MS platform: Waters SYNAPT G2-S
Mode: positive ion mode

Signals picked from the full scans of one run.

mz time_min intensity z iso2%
803.0486 13.77 4.2e3 - -
845.1552 13.77 4.0e3 - -
849.5006 13.77 3.8e3 - -
804.0554 13.77 3.8e3 - -
809.5790 13.77 3.5e3 - -
805.6057 13.77 3.3e3 - -
848.6952 13.77 3.2e3 - -
832.6519 13.85 9.2e3 - -
807.2446 13.85 8.8e3 - -
807.3421 13.85 8.4e3 - -
847.4069 13.85 7.4e3 - -
847.4470 13.85 7.3e3 2 -
801.6219 13.85 6.6e3 - -
841.5545 13.85 6.4e3 3 -
803.8843 13.85 6.0e3 - -
766.7650 13.85 5.4e3 - -
800.3834 13.85 5.3e3 3 -
802.3413 13.85 5.3e3 - -
805.8059 13.85 5.2e3 - -
807.0535 13.85 5.1e3 - -
791.7376 13.85 4.9e3 - -
755.8779 13.85 4.5e3 - -
785.3863 13.85 4.3e3 - -
842.4048 13.85 4.3e3 - -
846.7502 13.85 4.1e3 - -
808.1949 13.85 4.0e3 - -
819.4026 13.85 4.0e3 - -
845.9461 13.85 3.6e3 - -
838.4069 13.85 3.4e3 2 -
841.5053 13.91 9.6e3 - -
800.5701 13.91 9.3e3 - -
839.1959 13.91 9.1e3 - -
730.3060 13.91 8.7e3 - -
765.0004 13.91 8.6e3 2 -
783.3773 13.91 8.5e3 - -
801.3913 13.91 7.9e3 - -
803.6254 13.91 7.9e3 - -
841.6550 13.91 6.9e3 - -
806.2007 13.91 6.8e3 - -
805.9997 13.91 6.5e3 1 -
767.0075 13.91 6.4e3 - -
840.3905 13.91 5.9e3 - -
756.1308 13.91 5.5e3 - -
801.1824 13.91 5.0e3 - -
765.0864 13.91 4.8e3 - -
841.0409 13.91 4.6e3 - -
809.0028 13.91 4.5e3 - -
767.3678 13.91 4.2e3 - -
762.5003 13.91 4.0e3 - -
770.1819 13.98 8.6e3 2 -
770.4254 13.98 8.3e3 - -
766.8825 13.98 8.0e3 - -
808.6311 13.98 7.3e3 1 -
809.1959 13.98 7.1e3 - -
810.0938 13.98 6.4e3 - -
839.2924 13.98 6.0e3 - -
809.2446 13.98 5.5e3 - -
755.9988 13.98 4.9e3 - -
792.0699 14.06 5.7e3 3 -
679.0635 14.06 5.7e3 - -
840.6385 14.06 4.4e3 - -
839.8355 14.06 4.2e3 - -
765.0447 14.12 5.8e3 - -
803.9048 14.12 5.5e3 - -
843.0673 14.12 3.7e3 - -
841.4419 14.21 6.2e3 - -
841.2442 14.21 4.1e3 - -
763.7929 14.21 2.7e3 - -
457.2009 14.27 7.2e3 - -
814.4698 14.27 7.1e3 - -
814.3977 14.27 5.4e3 - -
833.2378 14.27 4.4e3 - -
800.5785 14.27 4.1e3 - -
810.8352 14.27 3.9e3 - -
842.3532 14.27 2.5e3 - -
814.2209 14.35 5.1e3 - -
816.4000 14.35 4.8e3 - -
760.2206 14.35 3.8e3 - -
815.9446 14.35 3.5e3 - -
841.7805 14.35 3.4e3 - -
838.4303 14.35 3.4e3 - -
770.3994 14.41 7.2e3 1 -
651.1106 14.41 5.7e3 - -
771.3896 14.41 5.6e3 - -
661.0547 14.47 8.5e3 - -
843.4179 14.47 6.6e3 - -
841.4234 14.47 4.9e3 - -
763.5311 14.47 4.6e3 - -
799.5333 14.47 4.5e3 - -
815.4101 14.47 3.8e3 - -
820.6387 14.56 3.6e3 - -
763.3467 14.56 3.2e3 - -
730.7340 14.56 3.2e3 - -
821.3952 14.56 3.1e3 - -
822.5561 14.62 4.9e3 - -
763.3811 14.62 4.6e3 - -
348.0692 14.62 4.0e3 - -
821.5963 14.62 3.6e3 - -
805.4854 14.62 3.6e3 - -
809.3906 14.62 3.1e3 - -
